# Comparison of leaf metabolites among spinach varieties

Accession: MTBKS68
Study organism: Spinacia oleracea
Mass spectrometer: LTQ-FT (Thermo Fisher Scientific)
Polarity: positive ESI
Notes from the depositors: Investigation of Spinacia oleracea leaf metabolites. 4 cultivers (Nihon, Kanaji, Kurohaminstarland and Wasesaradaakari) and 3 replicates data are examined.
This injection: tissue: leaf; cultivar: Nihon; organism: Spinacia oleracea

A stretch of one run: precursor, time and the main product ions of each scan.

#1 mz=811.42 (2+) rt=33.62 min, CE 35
666.47 14
680.12 78
680.97 12
722.60 15
736.32 60
737.00 100
788.14 20
788.96 7
793.63 10
1065.40 9
1164.46 18
1165.46 18
1221.55 7
1222.50 8

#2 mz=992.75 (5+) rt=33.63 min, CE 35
700.47 39
736.94 43
764.39 44
820.93 55
830.73 39
944.77 87
949.34 45
1048.22 84
1064.81 55
1104.87 100
1107.54 93
1145.07 71
1274.07 98
1376.44 53

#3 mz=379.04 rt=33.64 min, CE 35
310.00 30
311.06 100

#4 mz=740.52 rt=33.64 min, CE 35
599.40 100

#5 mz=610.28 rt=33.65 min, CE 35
195.16 19
236.18 8
365.23 10
366.22 13
368.19 11
369.23 9
397.23 77
398.22 100
436.26 10
437.21 11
448.17 90
449.16 98
577.26 10
578.29 36

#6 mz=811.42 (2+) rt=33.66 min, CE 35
666.19 17
666.94 7
680.20 54
680.97 12
722.66 11
736.74 100
737.46 25
788.49 26
793.50 9
1066.45 8
1164.54 8
1165.54 19
1166.66 6
1222.55 6

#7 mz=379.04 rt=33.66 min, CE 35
309.99 30
310.95 100

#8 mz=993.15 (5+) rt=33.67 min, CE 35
700.58 35
764.54 43
821.06 35
944.80 38
948.95 30
949.81 42
1048.30 100
1065.31 54
1104.78 83
1105.52 33
1107.46 67
1207.41 37
1235.81 40
1274.02 39

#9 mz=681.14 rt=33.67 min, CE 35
260.06 3
314.08 16
329.10 100
353.07 6

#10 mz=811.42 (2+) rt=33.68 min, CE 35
666.27 19
680.19 50
680.91 19
722.81 12
736.72 100
737.47 28
788.42 25
793.61 12
1066.51 8
1164.52 9
1165.55 17
1166.55 7
1221.63 5
1222.51 7

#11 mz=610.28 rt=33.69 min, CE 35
195.14 19
236.27 8
365.23 10
366.28 16
368.22 10
369.13 10
397.22 85
398.22 99
436.17 13
437.13 14
448.16 90
449.17 100
577.32 13
578.24 34

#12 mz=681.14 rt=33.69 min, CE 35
260.19 3
313.23 2
314.04 15
329.08 100
353.06 4

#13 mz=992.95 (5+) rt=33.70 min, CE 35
700.50 47
764.39 78
821.22 62
892.83 41
934.77 72
948.78 38
949.62 39
1031.46 30
1047.94 37
1105.16 100
1107.43 29
1207.04 40
1236.03 75
1376.93 54

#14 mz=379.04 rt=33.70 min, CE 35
309.97 30
310.97 100

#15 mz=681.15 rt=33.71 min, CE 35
260.05 4
313.98 16
329.05 100
353.08 4

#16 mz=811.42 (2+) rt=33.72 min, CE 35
666.17 14
680.21 43
681.00 14
722.77 11
736.35 17
736.98 100
788.52 21
793.54 9
1065.55 5
1066.46 6
1164.54 9
1165.47 16
1166.49 6
1222.57 7

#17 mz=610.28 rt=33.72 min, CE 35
195.14 19
236.20 9
365.19 10
366.21 13
368.22 10
369.22 10
397.19 78
398.29 100
436.23 10
437.16 11
448.16 86
449.21 93
577.33 13
578.20 32

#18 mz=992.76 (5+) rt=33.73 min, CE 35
764.61 44
821.54 31
944.91 62
949.38 30
1048.76 57
1064.87 45
1104.90 100
1105.59 45
1107.46 53
1207.92 30
1235.82 54
1273.90 42
1274.68 30
1376.78 51

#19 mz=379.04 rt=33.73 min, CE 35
309.99 29
310.98 100

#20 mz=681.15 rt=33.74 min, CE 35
260.20 3
314.15 17
329.11 100
353.16 4

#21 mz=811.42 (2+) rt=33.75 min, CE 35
666.60 12
679.84 11
680.45 40
722.75 10
723.65 4
728.17 5
736.93 100
788.37 17
793.43 4
1066.54 6
1164.51 6
1165.61 16
1166.61 5
1222.54 8

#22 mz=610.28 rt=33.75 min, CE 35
195.09 12
196.18 5
236.22 9
365.43 6
366.25 10
368.26 7
369.24 12
397.23 44
398.32 100
436.23 6
437.15 12
448.23 53
449.18 98
578.21 42

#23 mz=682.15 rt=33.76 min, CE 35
260.12 3
261.20 3
314.08 20
315.09 17
329.08 92
330.09 100
353.14 4
354.09 4

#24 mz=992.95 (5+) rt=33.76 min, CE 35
700.75 35
764.69 36
911.84 21
918.14 22
934.82 20
944.82 26
949.14 25
1048.84 43
1105.21 100
1107.63 33
1144.99 28
1187.97 21
1273.98 24
1376.85 23

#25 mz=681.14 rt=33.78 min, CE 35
260.17 3
314.14 15
329.11 100
352.97 5

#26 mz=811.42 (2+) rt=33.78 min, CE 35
666.54 14
680.20 45
680.93 14
722.83 16
736.34 16
736.97 100
788.58 19
793.21 6
794.04 6
1065.49 5
1066.48 8
1164.51 8
1165.52 18
1222.62 6

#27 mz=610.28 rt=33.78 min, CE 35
195.11 16
196.20 7
236.17 8
365.18 8
366.25 12
369.26 10
397.20 62
398.22 100
436.13 9
437.19 12
448.25 67
449.23 97
577.40 8
578.30 35

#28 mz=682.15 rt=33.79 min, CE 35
260.10 3
261.23 3
314.06 19
315.06 16
329.12 100
330.12 94
353.03 4
354.01 4

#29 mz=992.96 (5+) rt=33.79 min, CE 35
700.63 36
820.91 44
934.79 67
945.06 98
949.25 77
1048.36 89
1065.24 55
1104.44 48
1105.19 79
1107.44 56
1188.38 46
1245.86 54
1273.98 57
1376.74 100

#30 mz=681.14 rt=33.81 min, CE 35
260.14 3
314.15 18
329.09 100
353.10 4

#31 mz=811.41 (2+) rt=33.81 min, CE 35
666.22 14
680.17 47
680.96 15
722.80 16
736.34 10
737.03 100
788.22 19
788.95 7
793.65 9
1066.52 8
1164.56 7
1165.48 15
1221.67 5
1222.54 5

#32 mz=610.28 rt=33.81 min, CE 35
195.13 16
236.13 7
365.31 7
366.17 14
368.17 11
369.29 9
397.19 71
398.24 97
436.18 13
437.22 14
448.18 67
449.19 100
577.25 7
578.22 35

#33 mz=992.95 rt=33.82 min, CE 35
666.32 24
736.74 23
756.09 31
764.41 66
821.91 36
835.98 23
850.00 22
907.15 27
911.46 53
918.47 25
934.38 39
935.28 74
944.62 53
949.31 100

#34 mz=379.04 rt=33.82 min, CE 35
309.97 34
310.93 100

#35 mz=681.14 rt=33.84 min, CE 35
260.12 3
314.18 16
329.07 100
353.09 4

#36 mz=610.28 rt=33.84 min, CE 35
195.12 14
196.06 5
236.22 10
365.17 9
366.20 13
368.25 6
369.33 12
397.27 61
398.23 96
436.11 8
437.13 15
448.23 64
449.23 100
578.28 33

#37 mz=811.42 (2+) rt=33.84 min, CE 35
666.14 18
679.80 19
680.48 56
722.72 13
723.45 6
736.27 35
736.97 100
788.20 21
793.60 9
1066.42 8
1164.49 12
1165.51 18
1166.55 6
1222.56 8

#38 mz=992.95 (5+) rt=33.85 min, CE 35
700.69 48
764.62 65
821.55 44
918.21 49
944.95 51
1048.45 50
1104.77 100
1105.76 55
1107.43 88
1145.47 55
1188.97 56
1236.04 64
1274.52 50
1376.65 55

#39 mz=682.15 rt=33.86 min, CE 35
260.20 4
261.27 2
313.99 20
315.10 16
329.12 96
330.12 100
353.01 4
354.09 3

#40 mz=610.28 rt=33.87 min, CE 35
195.16 12
196.19 6
236.14 5
237.29 6
366.26 16
369.28 8
397.21 52
398.22 100
436.08 8
437.17 15
448.19 44
449.24 96
577.61 6
578.39 35

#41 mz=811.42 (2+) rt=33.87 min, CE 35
666.49 17
680.22 52
680.98 18
722.70 12
736.74 100
737.46 29
788.30 18
789.03 9
793.83 8
1066.44 7
1164.61 9
1165.49 20
1166.51 8
1222.57 8

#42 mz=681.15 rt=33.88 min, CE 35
260.24 3
314.10 15
329.12 100
353.15 3

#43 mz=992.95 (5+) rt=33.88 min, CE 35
700.43 62
764.48 66
820.99 32
879.11 32
892.60 31
934.70 66
944.81 43
1048.45 71
1064.21 33
1065.23 34
1105.31 100
1235.46 61
1274.48 41
1376.94 45

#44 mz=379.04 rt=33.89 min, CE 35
309.98 33
310.99 100

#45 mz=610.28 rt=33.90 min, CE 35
195.07 20
236.17 8
365.15 12
366.22 13
368.20 11
369.28 9
397.24 84
398.24 100
436.11 13
437.18 11
448.25 89
449.20 97
577.18 11
578.33 36

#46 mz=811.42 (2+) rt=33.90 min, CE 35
666.20 11
680.38 60
722.76 13
728.20 6
736.91 100
737.90 5
788.47 16
793.71 11
1065.45 5
1066.50 6
1164.52 6
1165.53 15
1166.51 5
1222.53 7

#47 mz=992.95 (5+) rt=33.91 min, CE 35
700.70 57
764.62 35
821.09 40
849.57 39
935.00 44
944.78 38
949.14 50
1048.19 79
1104.91 100
1107.44 85
1235.94 60
1236.79 35
1274.14 43
1376.98 45

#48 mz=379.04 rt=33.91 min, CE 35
310.05 37
310.95 100

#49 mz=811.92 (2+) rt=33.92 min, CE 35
666.21 11
666.89 11
680.18 33
680.90 56
723.15 18
736.78 52
737.52 100
788.82 24
794.12 14
1067.45 5
1164.52 8
1165.56 12
1166.55 17
1223.56 7

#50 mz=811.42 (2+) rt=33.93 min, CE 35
666.26 17
666.94 6
680.21 56
681.10 18
722.99 17
736.78 100
737.45 33
788.54 25
793.90 8
1066.50 8
1164.65 9
1165.55 16
1166.57 6
1222.57 7

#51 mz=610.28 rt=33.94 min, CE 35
195.09 16
236.17 9
365.16 9
366.33 13
368.19 7
369.16 7
397.36 61
398.26 85
436.26 8
437.18 10
448.20 66
449.20 100
577.33 7
578.23 31

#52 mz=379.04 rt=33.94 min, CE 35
309.95 28
310.93 100

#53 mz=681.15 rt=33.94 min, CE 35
260.14 3
313.44 2
314.18 15
329.12 100
353.07 4

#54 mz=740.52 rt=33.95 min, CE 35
599.43 100

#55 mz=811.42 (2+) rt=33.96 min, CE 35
666.27 16
680.18 47
680.97 15
722.77 15
728.12 6
736.72 100
737.43 27
788.29 20
793.57 11
1066.44 7
1164.50 11
1165.46 19
1166.53 5
1222.53 9

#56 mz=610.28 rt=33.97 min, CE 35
195.16 15
236.18 8
365.20 10
366.24 13
368.19 7
369.21 9
397.22 68
398.24 90
436.16 10
437.16 10
448.24 68
449.25 100
577.24 7
578.21 34

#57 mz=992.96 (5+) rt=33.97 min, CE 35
700.61 35
736.82 36
764.65 53
944.75 82
949.43 49
1048.39 78
1065.20 42
1104.68 100
1105.45 64
1107.53 46
1145.12 43
1236.17 45
1274.03 47
1376.84 46

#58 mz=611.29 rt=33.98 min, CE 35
195.04 12
366.20 9
367.19 11
369.16 11
397.23 35
398.27 71
399.20 65
437.10 9
438.17 13
448.24 20
449.20 62
450.17 100
579.22 38
594.24 9

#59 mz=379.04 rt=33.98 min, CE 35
309.99 30
310.98 100

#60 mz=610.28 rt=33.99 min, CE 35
195.12 15
196.22 7
236.18 8
365.26 9
366.23 14
368.19 7
369.21 12
397.24 61
398.23 100
436.19 11
437.25 13
448.23 67
449.32 93
578.29 36

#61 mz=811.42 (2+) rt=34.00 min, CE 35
666.49 11
680.22 41
681.03 12
722.73 8
723.51 4
736.90 100
737.86 4
788.51 18
793.70 8
1066.50 6
1164.48 8
1165.50 15
1166.47 5
1222.64 5

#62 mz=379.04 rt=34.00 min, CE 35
309.99 30
310.99 100

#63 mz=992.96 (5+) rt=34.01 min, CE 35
764.61 28
821.25 40
946.43 21
949.24 25
1047.98 33
1048.66 31
1104.86 100
1107.25 27
1114.39 20
1145.10 42
1187.61 29
1189.11 26
1235.88 19
1376.66 65

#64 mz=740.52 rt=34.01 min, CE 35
599.39 100

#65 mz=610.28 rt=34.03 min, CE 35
195.11 14
196.22 7
236.21 6
237.27 6
366.20 15
368.22 6
369.28 8
397.21 62
398.23 91
436.28 8
437.19 8
448.20 54
449.18 100
578.24 30

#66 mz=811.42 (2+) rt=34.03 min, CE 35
666.31 15
680.21 53
681.01 18
722.75 14
736.69 100
737.42 37
788.50 23
793.63 10
995.39 5
1066.48 7
1164.61 13
1165.57 18
1166.60 6
1222.65 7

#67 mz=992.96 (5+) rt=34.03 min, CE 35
700.71 34
764.48 31
821.06 30
911.88 45
944.71 35
949.28 52
1048.21 40
1064.73 26
1104.81 100
1105.67 36
1106.86 24
1107.56 59
1274.14 34
1376.68 30

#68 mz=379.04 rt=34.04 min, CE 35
310.00 32
310.98 100

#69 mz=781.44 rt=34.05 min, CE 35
443.49 31
464.83 24
465.75 46
492.16 29
517.55 27
522.45 25
554.54 100
576.20 36
626.59 23
698.50 23
703.29 29
725.63 98
735.04 73
764.52 31

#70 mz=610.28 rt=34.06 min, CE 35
195.13 20
196.13 8
236.27 9
365.17 9
366.23 14
368.38 7
369.24 7
397.21 55
398.22 100
436.18 7
437.21 14
448.19 56
449.19 100
578.15 30

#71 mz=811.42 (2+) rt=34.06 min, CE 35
666.16 13
680.18 59
680.96 12
722.68 13
736.40 44
737.06 100
788.27 21
788.93 7
793.31 8
794.07 8
1065.48 7
1066.48 8
1164.48 11
1165.52 20

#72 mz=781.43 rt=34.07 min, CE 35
437.14 22
453.27 17
601.87 21
609.06 26
640.66 16
653.11 27
659.22 32
696.87 18
698.35 44
703.41 28
737.52 17
745.44 19
755.70 60
763.05 100

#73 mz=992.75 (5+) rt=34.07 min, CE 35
700.52 54
764.37 49
805.70 32
821.20 40
944.77 33
949.23 37
1048.69 64
1064.92 39
1105.00 100
1187.63 32
1189.02 39
1236.20 37
1273.97 62
1376.27 37

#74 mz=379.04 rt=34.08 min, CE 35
310.00 32
310.94 100

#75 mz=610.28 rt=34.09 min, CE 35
195.12 17
236.18 6
365.23 11
366.21 12
368.22 9
369.30 11
397.25 76
398.24 97
436.21 11
437.13 11
448.20 79
449.21 100
577.25 8
578.24 35

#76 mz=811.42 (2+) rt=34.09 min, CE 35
666.20 18
680.18 54
680.93 12
722.73 15
723.40 8
736.79 100
737.43 30
788.24 18
788.94 11
793.61 10
1066.44 8
1164.45 10
1165.43 17
1166.57 8

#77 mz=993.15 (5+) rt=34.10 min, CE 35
737.28 23
765.22 21
821.07 40
918.78 27
945.01 52
949.62 29
1048.46 60
1104.45 61
1105.17 100
1107.48 45
1207.50 24
1235.77 22
1273.99 39
1376.40 26

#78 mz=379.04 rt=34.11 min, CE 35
309.97 32
310.96 100

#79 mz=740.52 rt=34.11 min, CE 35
599.36 100

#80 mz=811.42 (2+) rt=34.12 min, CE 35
666.54 9
680.15 44
680.90 14
722.97 15
728.18 5
736.90 100
788.44 15
793.46 9
1065.49 5
1066.36 6
1164.68 9
1165.51 14
1166.51 5
1222.55 6

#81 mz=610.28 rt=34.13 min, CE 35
195.11 16
196.25 8
236.19 9
365.20 6
366.19 12
369.28 9
397.23 57
398.32 97
436.28 6
437.23 12
448.20 55
449.32 100
578.33 33
592.07 6

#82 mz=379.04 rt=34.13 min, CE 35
309.91 30
311.02 100

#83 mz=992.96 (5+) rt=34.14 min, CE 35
699.36 56
764.77 78
820.82 43
849.69 37
949.45 62
1048.62 63
1104.50 87
1105.41 100
1107.44 88
1145.01 43
1207.76 48
1236.01 43
1274.33 54
1376.73 81

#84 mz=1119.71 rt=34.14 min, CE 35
441.43 34
722.56 44
957.18 47
1102.31 100

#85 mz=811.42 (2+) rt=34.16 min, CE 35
666.22 12
680.24 45
680.97 12
722.78 12
723.54 5
736.75 100
737.51 26
788.31 21
793.94 6
1066.47 7
1164.55 6
1165.47 19
1166.49 6
1222.54 9

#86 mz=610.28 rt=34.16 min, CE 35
195.12 17
196.15 6
365.17 9
366.20 13
368.30 8
369.29 13
397.26 71
398.32 98
436.19 12
437.20 13
448.23 81
449.29 100
577.21 6
578.25 35

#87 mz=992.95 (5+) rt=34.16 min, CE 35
700.61 34
756.21 35
821.19 35
918.38 36
944.81 46
949.33 63
1048.81 56
1065.08 30
1105.29 100
1107.53 61
1188.90 29
1236.68 30
1274.03 68
1376.91 40

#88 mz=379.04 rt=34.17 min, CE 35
309.99 34
310.94 100

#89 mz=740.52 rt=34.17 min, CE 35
599.35 100

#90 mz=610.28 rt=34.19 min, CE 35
195.13 19
236.13 10
365.14 9
366.20 14
368.19 10
369.28 10
397.20 76
398.24 99
436.16 12
437.13 15
448.22 86
449.24 100
577.36 14
578.25 34

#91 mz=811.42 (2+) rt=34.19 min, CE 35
666.20 15
666.97 6
680.21 53
680.87 12
722.77 12
736.41 27
737.03 100
788.51 24
793.92 10
1065.42 6
1066.48 7
1164.54 8
1165.52 20
1222.47 8
